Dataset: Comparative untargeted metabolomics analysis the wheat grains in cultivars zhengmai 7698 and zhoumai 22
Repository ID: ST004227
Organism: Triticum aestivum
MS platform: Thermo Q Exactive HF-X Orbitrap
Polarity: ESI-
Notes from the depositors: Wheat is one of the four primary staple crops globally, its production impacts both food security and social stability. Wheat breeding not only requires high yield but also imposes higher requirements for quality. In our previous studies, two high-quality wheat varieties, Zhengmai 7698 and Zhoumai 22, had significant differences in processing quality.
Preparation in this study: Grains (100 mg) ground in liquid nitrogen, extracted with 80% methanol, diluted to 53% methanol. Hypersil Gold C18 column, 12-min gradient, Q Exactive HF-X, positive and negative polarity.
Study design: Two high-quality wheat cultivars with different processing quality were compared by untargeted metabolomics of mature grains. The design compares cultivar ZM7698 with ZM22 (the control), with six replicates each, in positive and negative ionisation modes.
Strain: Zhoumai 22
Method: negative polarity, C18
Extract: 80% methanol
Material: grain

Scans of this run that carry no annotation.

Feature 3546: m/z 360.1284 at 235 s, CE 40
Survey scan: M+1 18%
m/z (Th) & RA \\
116.8770 & 250 \\
130.0876 & 1000 \\
173.9653 & 231 \\
215.0591 & 243 \\
215.1180 & 339 \\
224.0904 & 359 \\
269.2768 & 228 \\
301.0000 & 420 \\

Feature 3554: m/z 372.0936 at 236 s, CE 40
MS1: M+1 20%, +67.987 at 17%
m/z (Th) & RA \\
60.0449 & 343 \\
63.8947 & 285 \\
75.0084 & 286 \\
122.0245 & 600 \\
148.8264 & 362 \\
201.2572 & 315 \\
249.0645 & 572 \\
300.9796 & 1000 \\
372.0986 & 830 \\

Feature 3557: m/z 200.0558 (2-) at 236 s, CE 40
m/z (Th) & RA \\
53.1475 & 110 \\
76.5561 & 111 \\
98.9563 & 230 \\
99.9554 & 553 \\
114.9513 & 217 \\
115.9506 & 481 \\
127.8768 & 113 \\
127.9517 & 288 \\
142.0513 & 146 \\
142.9472 & 288 \\
143.9456 & 1000 \\
155.9483 & 433 \\
171.9414 & 597 \\
218.8054 & 126 \\
221.5644 & 167 \\
221.5872 & 231 \\
276.5246 & 110 \\
322.5964 & 135 \\

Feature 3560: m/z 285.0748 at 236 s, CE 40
m/z (Th) & RA \\
114.0659 & 849 \\
122.0368 & 1000 \\
137.0074 & 730 \\
212.8523 & 676 \\
257.0371 & 901 \\

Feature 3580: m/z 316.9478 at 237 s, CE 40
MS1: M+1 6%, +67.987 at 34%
m/z (Th) & RA \\
52.3260 & 112 \\
62.3464 & 127 \\
64.3952 & 122 \\
80.4394 & 119 \\
100.5063 & 125 \\
112.9844 & 1000 \\
114.8502 & 138 \\
135.2408 & 119 \\
180.9738 & 124 \\
219.3588 & 412 \\
219.3850 & 337 \\

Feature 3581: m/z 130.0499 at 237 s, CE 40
m/z (Th) & RA \\
53.0115 & 685 \\
62.4676 & 1000 \\
74.1171 & 700 \\
76.5368 & 701 \\
92.4940 & 848 \\

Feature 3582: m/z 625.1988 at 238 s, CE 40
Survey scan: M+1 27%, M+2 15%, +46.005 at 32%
m/z (Th) & RA \\
59.9362 & 366 \\
300.9903 & 1000 \\
328.7488 & 369 \\
550.9934 & 500 \\

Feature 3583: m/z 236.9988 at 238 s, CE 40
m/z (Th) & RA \\
88.0433 & 475 \\
99.9319 & 486 \\
119.8722 & 510 \\
132.9910 & 1000 \\
152.9976 & 989 \\
154.9731 & 469 \\
175.2209 & 604 \\
189.1131 & 493 \\

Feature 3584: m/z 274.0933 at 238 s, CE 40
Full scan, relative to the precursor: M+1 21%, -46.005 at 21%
m/z (Th) & RA \\
117.0477 & 128 \\
159.8417 & 124 \\
184.0279 & 194 \\
212.0948 & 271 \\
215.0584 & 1000 \\
215.0850 & 546 \\
228.0208 & 206 \\
246.0054 & 163 \\
274.0958 & 154 \\

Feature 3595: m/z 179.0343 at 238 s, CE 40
m/z (Th) & RA \\
59.0126 & 58 \\
71.0127 & 45 \\
87.0082 & 22 \\
89.0241 & 41 \\
90.9241 & 13 \\
90.9969 & 367 \\
92.9955 & 34 \\
108.0216 & 12 \\
110.9856 & 12 \\
113.0246 & 13 \\
122.9595 & 27 \\
134.9870 & 1000 \\
136.0168 & 15 \\
150.9534 & 80 \\
151.0043 & 16 \\
161.0468 & 17 \\
164.0118 & 15 \\
179.0335 & 79 \\

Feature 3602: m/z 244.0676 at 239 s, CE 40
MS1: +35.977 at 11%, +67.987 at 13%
m/z (Th) & RA \\
53.0517 & 130 \\
130.0875 & 189 \\
147.9637 & 162 \\
150.9965 & 122 \\
151.0477 & 135 \\
178.7792 & 112 \\
215.9257 & 1000 \\
215.9511 & 244 \\
216.0534 & 141 \\
216.0755 & 431 \\
228.8264 & 110 \\
244.0682 & 276 \\

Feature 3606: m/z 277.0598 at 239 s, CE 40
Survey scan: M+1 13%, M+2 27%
m/z (Th) & RA \\
187.0256 & 365 \\
215.2292 & 1000 \\
215.2562 & 794 \\
216.0514 & 179 \\
231.0163 & 146 \\
251.0362 & 177 \\

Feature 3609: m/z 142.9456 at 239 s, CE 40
m/z (Th) & RA \\
64.3227 & 940 \\
84.7851 & 1000 \\
99.8537 & 837 \\

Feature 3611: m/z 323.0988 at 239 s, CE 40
m/z (Th) & RA \\
78.9588 & 702 \\
236.0339 & 432 \\
249.0599 & 472 \\
254.9261 & 458 \\
301.0037 & 1000 \\
323.0986 & 725 \\

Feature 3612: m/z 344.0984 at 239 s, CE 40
m/z (Th) & RA \\
180.1502 & 498 \\
186.0234 & 789 \\
300.9850 & 796 \\
344.1023 & 1000 \\

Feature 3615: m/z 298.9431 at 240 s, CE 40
m/z (Th) & RA \\
78.9585 & 352 \\
88.0386 & 342 \\
170.0029 & 328 \\
252.8969 & 722 \\
298.9474 & 1000 \\

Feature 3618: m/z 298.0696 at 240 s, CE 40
m/z (Th) & RA \\
61.9876 & 306 \\
78.9584 & 1000 \\
184.7978 & 353 \\
298.0730 & 947 \\

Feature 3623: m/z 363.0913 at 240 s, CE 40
m/z (Th) & RA \\
215.0536 & 1000 \\
215.1046 & 678 \\
256.0609 & 492 \\
295.1053 & 908 \\
301.0024 & 722 \\
306.9867 & 617 \\

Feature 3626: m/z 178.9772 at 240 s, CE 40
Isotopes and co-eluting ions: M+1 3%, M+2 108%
m/z (Th) & RA \\
59.0126 & 58 \\
71.0133 & 41 \\
78.9583 & 14 \\
87.0084 & 22 \\
89.0242 & 40 \\
90.9970 & 388 \\
92.9955 & 43 \\
108.0210 & 16 \\
110.9850 & 16 \\
122.8942 & 14 \\
122.9595 & 25 \\
134.9870 & 1000 \\
135.0075 & 17 \\
135.0454 & 16 \\
150.9532 & 104 \\
161.0469 & 29 \\
164.0128 & 23 \\
178.9796 & 336 \\

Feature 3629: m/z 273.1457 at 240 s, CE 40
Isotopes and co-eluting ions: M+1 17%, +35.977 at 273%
m/z (Th) & RA \\
204.9654 & 1000 \\
219.1513 & 988 \\
225.1240 & 897 \\
232.9486 & 881 \\

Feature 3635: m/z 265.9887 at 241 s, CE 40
m/z (Th) & RA \\
54.0705 & 59 \\
108.0199 & 106 \\
119.0801 & 61 \\
130.0875 & 61 \\
133.0159 & 289 \\
134.0470 & 78 \\
146.9508 & 68 \\
150.0411 & 1000 \\
173.0644 & 59 \\
176.0589 & 116 \\
214.9940 & 149 \\
215.0195 & 764 \\
219.8452 & 306 \\
219.9851 & 80 \\

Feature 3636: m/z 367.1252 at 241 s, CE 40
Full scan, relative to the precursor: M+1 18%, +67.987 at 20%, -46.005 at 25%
m/z (Th) & RA \\
186.8354 & 359 \\
210.9848 & 394 \\
234.8770 & 391 \\
300.9996 & 1000 \\
367.1276 & 862 \\

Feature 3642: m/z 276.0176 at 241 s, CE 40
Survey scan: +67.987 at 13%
m/z (Th) & RA \\
102.9354 & 111 \\
102.9483 & 217 \\
181.8991 & 131 \\
186.0219 & 1000 \\
204.0350 & 152 \\
219.9806 & 112 \\
230.0142 & 113 \\
248.0262 & 470 \\

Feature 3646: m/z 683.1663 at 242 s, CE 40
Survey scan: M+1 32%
m/z (Th) & RA \\
299.9137 & 532 \\
300.9956 & 1000 \\
384.1949 & 562 \\
511.8918 & 441 \\
512.6738 & 487 \\
523.0267 & 484 \\

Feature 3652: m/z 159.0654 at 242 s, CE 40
m/z (Th) & RA \\
59.0128 & 18 \\
68.9951 & 45 \\
70.9978 & 64 \\
71.0129 & 15 \\
73.0285 & 40 \\
85.0289 & 19 \\
86.9926 & 128 \\
87.0079 & 18 \\
92.9945 & 44 \\
97.0657 & 19 \\
99.0084 & 28 \\
101.0238 & 18 \\
102.9876 & 314 \\
111.0086 & 25 \\
114.9876 & 84 \\
129.0197 & 36 \\
130.9826 & 1000 \\
159.0654 & 38 \\

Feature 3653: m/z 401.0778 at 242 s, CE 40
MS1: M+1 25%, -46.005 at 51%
m/z (Th) & RA \\
135.0317 & 1000 \\
136.9197 & 437 \\
301.0038 & 562 \\
401.0767 & 580 \\

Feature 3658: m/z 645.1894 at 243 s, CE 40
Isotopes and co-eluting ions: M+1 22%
m/z (Th) & RA \\
104.0937 & 115 \\
214.8403 & 1000 \\
214.8666 & 530 \\
301.0024 & 230 \\

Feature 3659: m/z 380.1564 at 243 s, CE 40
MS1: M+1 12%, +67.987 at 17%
m/z (Th) & RA \\
66.9141 & 75 \\
103.9423 & 70 \\
108.0704 & 75 \\
118.1373 & 97 \\
146.0825 & 109 \\
215.0142 & 1000 \\
300.9680 & 149 \\
301.0078 & 127 \\
380.1619 & 247 \\

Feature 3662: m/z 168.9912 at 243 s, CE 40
m/z (Th) & RA \\
96.9610 & 402 \\
97.0291 & 640 \\
101.0243 & 270 \\
112.9562 & 422 \\
120.9909 & 495 \\
124.8856 & 339 \\
124.9593 & 474 \\
125.0246 & 492 \\
125.0977 & 228 \\
140.9256 & 208 \\
140.9975 & 243 \\
148.9857 & 358 \\
151.0043 & 168 \\
168.9916 & 1000 \\

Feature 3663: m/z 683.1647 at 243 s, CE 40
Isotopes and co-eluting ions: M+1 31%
m/z (Th) & RA \\
83.0777 & 827 \\
188.8989 & 924 \\
300.9561 & 954 \\
300.9789 & 882 \\
506.9294 & 1000 \\
